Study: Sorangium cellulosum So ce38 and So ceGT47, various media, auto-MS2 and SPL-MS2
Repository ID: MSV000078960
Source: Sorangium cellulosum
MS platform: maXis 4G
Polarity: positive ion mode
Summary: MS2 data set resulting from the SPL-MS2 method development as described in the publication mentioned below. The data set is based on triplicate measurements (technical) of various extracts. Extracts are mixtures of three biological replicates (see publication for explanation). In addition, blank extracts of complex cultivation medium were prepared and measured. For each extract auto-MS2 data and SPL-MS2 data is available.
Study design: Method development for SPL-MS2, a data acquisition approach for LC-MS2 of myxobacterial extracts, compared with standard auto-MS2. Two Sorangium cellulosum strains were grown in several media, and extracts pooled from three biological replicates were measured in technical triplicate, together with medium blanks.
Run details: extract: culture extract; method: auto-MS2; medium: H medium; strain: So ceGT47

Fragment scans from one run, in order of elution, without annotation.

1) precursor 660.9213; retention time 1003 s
high: 617.4882; 279.2683; 395.2538
mid: 618.4919; 173.0203; 521.4916; 263.2735; 297.2749; 261.2581; 396.2585; 280.2689; 519.5106
low: 180.0413; 281.2818; 522.4950; 377.2470; 221.2275; 619.4984; 282.2888; 636.4963; 637.5364; 207.2110; 636.5246; 167.1790; 634.5164; 223.2415; 396.4295; 180.1853; 650.5076

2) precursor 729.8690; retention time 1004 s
high: 588.5325; 589.5364; 570.5230
mid: 285.2581; 559.5066; 362.3042; 364.3199; 590.5427; 304.3002; 586.5164; 571.5262; 302.2829; 572.5330; 560.5093; 587.5214
low: 552.5113; 568.5083; 363.3050; 287.2738; 711.5387; 286.2694; 305.3019; 207.2092; 553.5124; 365.3216; 561.5233; 569.5121; 303.2869; 337.2740; 668.5018; 550.4989; 292.2634; 208.2142; 345.3017; 669.5099; 262.2617

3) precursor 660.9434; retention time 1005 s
high: 617.4888; 618.4911; 395.2549; 279.2684
mid: 521.4920; 297.2780; 261.2582; 263.2728; 281.2836; 396.2565; 619.4966; 173.0194; 280.2723; 522.4933
low: 235.2408; 519.5120; 223.2426; 257.2484; 377.2452; 298.2810; 520.5130; 205.1967; 282.2858; 378.2462; 224.2464; 650.5109; 165.1646; 634.5118; 221.2247; 179.1783; 420.2842; 264.2738; 177.1672; 211.2044

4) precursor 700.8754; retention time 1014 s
high: 559.5076; 560.5101
mid: 660.5300; 533.4890; 561.5092
low: 279.2684; 661.5350; 540.5147; 674.5072; 307.2791

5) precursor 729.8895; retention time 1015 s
high: 588.5334; 570.5221; 589.5363
mid: 571.5261; 559.5074; 590.5452; 285.2567; 364.3216; 660.5309; 552.5101; 302.2834; 586.5177; 587.5201
low: 304.2995; 568.5036; 560.5094; 207.2081; 363.3088; 572.5328; 362.3034; 303.2868; 279.2681; 569.5114; 287.2725; 661.5342; 305.3021; 344.2936; 591.5447; 337.2698; 365.3275; 553.5138; 292.2640; 362.3394; 362.2394; 561.5242; 668.4963

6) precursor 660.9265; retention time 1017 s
high: 617.4879; 279.2684
mid: 395.2540; 618.4908; 521.4902; 261.2580; 280.2711; 281.2830; 619.4941; 173.0212
low: 396.2578; 634.5141; 263.2727; 297.2785; 262.2618; 519.5149; 523.5010; 377.2396; 522.4960; 253.2528; 193.1937; 635.5165

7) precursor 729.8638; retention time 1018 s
high: 588.5336; 589.5363; 570.5230
mid: 571.5269; 304.2995; 559.5062; 285.2583; 364.3195; 552.5123; 590.5416; 362.3061; 586.5162; 302.2838
low: 570.5586; 572.5335; 711.5424; 568.5080; 305.3015; 560.5081; 365.3240; 587.5241; 553.5142; 668.4955; 279.2666; 292.2637; 286.2620; 591.5451; 617.4955; 550.4955; 287.2711; 208.2159; 569.5096; 712.5406; 442.2751; 561.5146; 573.4861

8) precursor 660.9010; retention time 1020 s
high: 617.4886; 618.4927; 395.2536
mid: 279.2680; 521.4907; 297.2797; 519.5125; 281.2830; 261.2577; 619.4955; 173.0219; 263.2731; 396.2634; 280.2680
low: 650.5130; 221.2286; 151.1491; 193.1942; 636.9134; 377.2443; 651.5166; 636.4936; 177.1654; 522.4919; 658.5187; 179.1787; 235.2408

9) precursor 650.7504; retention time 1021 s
high: 509.4916; 510.4949
mid: 268.2639; 383.2547
low: 511.4943; 507.4736; 495.4727; 496.4735; 309.2806

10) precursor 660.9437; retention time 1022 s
high: 617.4884; 618.4920; 395.2544
mid: 279.2679; 650.5093; 521.4907; 173.0206; 619.4938; 263.2740; 297.2788; 396.2579; 281.2848; 522.4910; 221.2264
low: 261.2566; 174.0224; 180.0417; 377.2413; 235.2409; 280.2723; 165.1650; 179.1775; 262.2614; 224.2416; 207.2076

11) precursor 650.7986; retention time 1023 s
high: 509.4913; 510.4955
mid: 511.4974
low: 268.2639; 495.4785; 617.4910; 269.2651; 496.4783; 508.4821; 267.2661

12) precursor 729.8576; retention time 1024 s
high: 588.5332; 589.5363; 570.5233
mid: 586.5175; 590.5427; 571.5266; 364.3196; 559.5071; 285.2572; 304.3009; 362.3032; 552.5111
low: 587.5250; 302.2837; 509.4901; 560.5076; 568.5082; 569.5110; 344.2952; 572.5302; 337.2738; 711.5414; 287.2720; 207.2116; 286.2635; 668.5001; 553.5154; 591.5504; 305.3027; 292.2611; 303.2855; 306.3045; 310.2714; 550.4957; 266.2469; 573.5392

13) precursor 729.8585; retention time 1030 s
high: 588.5335; 589.5369; 570.5237
mid: 304.3008; 571.5242; 590.5419; 559.5041; 364.3190; 552.5095; 285.2574; 560.5104; 302.2844; 586.5165
low: 660.5297; 362.3045; 587.5201; 572.5352; 568.5070; 266.2490; 553.5192; 286.2593; 571.5625; 305.3008; 207.2112; 711.5419; 668.4899; 561.5153; 661.5326; 287.2750; 279.2662; 550.4956; 362.3375; 365.3268; 569.5121; 650.5053; 231.2124

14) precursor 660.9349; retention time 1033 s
high: 617.4882; 279.2680
mid: 395.2540; 618.4901; 263.2726; 521.4882; 173.0210; 297.2782; 650.5095; 261.2567
low: 396.2571; 619.4937; 223.2411; 636.5272; 519.5105; 622.5126; 180.0417; 281.2823; 280.2709; 298.2795; 193.1962; 282.2897; 562.5502

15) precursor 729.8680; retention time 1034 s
high: 588.5327; 589.5356; 570.5242
mid: 571.5250; 304.2984; 586.5168; 588.5671; 285.2576; 364.3203; 559.5076; 590.5432; 552.5082; 287.2749; 302.2838; 362.3047; 570.5585; 560.5106; 509.4942
low: 572.5347; 587.5258; 711.5428; 362.3410; 286.2592; 365.3205; 569.5094; 292.2613; 568.5079; 305.3038; 259.2424; 363.3093; 591.5491; 207.2112; 668.5018; 362.2481; 551.4995; 249.2161

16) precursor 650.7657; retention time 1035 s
high: 509.4918; 510.4957
mid: 268.2638; 511.4970; 495.4729
low: 269.2668; 507.4779; 383.2516; 211.2429; 648.6108; 370.3114

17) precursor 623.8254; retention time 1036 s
high: 369.3106; 351.2996; 352.2842
mid: 370.3135; 333.2884; 387.3215; 353.2853; 237.2211; 388.3244; 269.2895; 304.3005
low: 306.2762; 509.4885; 334.2934; 580.4766; 579.4712; 254.2502; 309.2893; 255.2687

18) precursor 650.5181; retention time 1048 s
high: 509.4919; 510.4943
mid: 369.3110; 351.2995; 352.2858; 268.2634; 511.4975
low: 507.4774; 495.4754; 237.2231; 387.3217; 395.3233; 631.5370; 383.2527; 496.4770; 377.3158; 267.2673; 333.2951; 211.2419

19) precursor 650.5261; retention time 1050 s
high: 509.4915
mid: 510.4955; 369.3104; 268.2630
low: 351.3005; 511.4966; 638.5536; 352.2898; 495.4771; 637.5457; 283.2599; 507.4740; 365.3167; 383.3251; 631.5328; 508.4726; 383.2537; 426.3015

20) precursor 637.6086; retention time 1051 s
high: 383.3245; 365.3152; 366.2997
mid: 384.3278; 369.3102; 495.4764; 347.3050; 401.3367; 619.5382; 370.3155; 269.2843; 351.2997; 367.3014; 496.4783; 593.4836; 348.3090; 383.2560; 285.2760
low: 237.2208; 255.2705; 352.2798; 385.3343; 635.6054; 402.3378; 306.2784; 594.4954; 268.2636; 620.5408; 319.3050; 369.2378; 173.0246; 251.2389

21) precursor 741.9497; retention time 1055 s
high: 600.5325; 601.5353; 582.5231
mid: 285.2576; 583.5255; 280.2643; 564.5122; 376.3201; 602.5452; 604.5620; 302.2842; 584.5370; 586.5508
low: 304.2997; 377.3221; 286.2623; 207.2114; 287.2711; 589.5357; 306.2761; 588.5347; 565.5164; 566.5223; 603.5515; 705.5295; 456.2887; 662.4881; 602.5113; 585.5349; 378.3344; 584.4968; 303.2878

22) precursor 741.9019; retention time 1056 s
high: 600.5328; 582.5231; 601.5361
mid: 376.3192; 583.5287; 602.5450; 302.2832; 285.2577; 584.5347; 564.5126; 565.5137
low: 280.2628; 603.5484; 660.5294; 207.2099; 604.5634; 304.2958; 377.3234; 680.5004; 286.2613; 566.5233; 723.5413; 173.1322; 378.3388; 358.3108; 724.5448; 303.2846; 586.5495

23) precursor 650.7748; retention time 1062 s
high: 509.4911; 510.4941
mid: 511.4983; 268.2628
low: 383.3264; 495.4771; 365.3155; 383.2574; 507.4742; 496.4778; 384.3252; 366.2993; 426.3009; 401.3373; 283.2673; 211.2416; 269.2649

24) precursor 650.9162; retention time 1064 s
high: 509.4915
mid: 510.4948; 383.3258; 365.3142; 366.3031; 268.2637; 511.4979
low: 401.3360; 617.4896; 384.3289; 495.4787; 507.4785; 618.5010; 251.2427; 633.5527; 347.3055; 426.2961; 283.2648

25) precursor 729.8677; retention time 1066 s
high: 588.5330; 589.5375; 570.5221; 588.5680
mid: 559.5055; 304.2997; 590.5432; 364.3202; 285.2563; 589.5707; 570.5558; 571.5261; 362.3434; 586.5124; 552.5106; 572.5347; 571.5631
low: 302.2843; 362.3062; 287.2748; 553.5209; 587.5193; 560.5096; 568.5090; 365.3241; 591.5521; 305.3029; 344.2961; 711.5446; 337.2716; 533.4902; 668.5048; 173.1312; 573.5451; 286.2628

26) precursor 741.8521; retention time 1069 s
high: 600.5336; 582.5220; 601.5366
mid: 376.3204; 302.2833; 602.5443; 583.5255; 564.5138; 285.2570; 565.5133; 584.5338; 280.2666; 604.5632; 358.3106; 207.2111
low: 303.2856; 304.3001; 378.3325; 377.3239; 723.5396; 585.5345; 286.2613; 605.5705; 306.2778; 566.5182; 603.5511; 376.2570; 662.4933; 586.5522

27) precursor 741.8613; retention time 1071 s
high: 600.5328; 601.5369; 582.5227
mid: 583.5246; 376.3187; 602.5455; 285.2562; 302.2836; 584.5334; 564.5120; 660.5306
low: 661.5354; 686.5478; 207.2100; 280.2631; 304.2982; 604.5618; 378.3339; 377.3254; 306.2775; 650.4998; 358.3070; 565.5110; 663.5679; 263.2328; 586.5520; 739.5203; 300.2686; 303.2870; 723.5386; 724.5496; 456.2815; 603.5496; 231.2147; 664.5652; 322.2758

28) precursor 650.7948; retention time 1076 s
high: 509.4909
mid: 510.4941; 511.4967
low: 268.2640; 381.3113; 383.2522; 383.3264; 397.3410; 496.4850; 415.3511; 369.3098; 509.5573; 426.3005; 618.5004

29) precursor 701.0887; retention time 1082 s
high: 560.5381; 559.5076; 542.5275; 304.2994; 561.5423
mid: 334.3102; 543.5323; 305.3029; 558.4957; 261.2580; 547.4971
low: 335.3118; 306.2793; 544.5323; 279.2687; 533.4920; 311.2585; 557.4904; 640.5041; 395.2552

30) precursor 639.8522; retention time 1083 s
high: 369.3104; 351.3002; 352.2835; 383.3260; 387.3210; 365.3135
mid: 385.3416; 621.5547; 370.3136; 237.2215; 333.2883; 366.3011; 283.2635; 371.3235; 401.3355; 622.5552; 384.3276; 285.2793
low: 353.2848; 269.2850; 284.2637; 254.2471; 238.2256; 322.3091; 622.5132; 623.5210; 388.3226; 334.2924; 347.3061; 496.4805; 593.4934; 270.2885
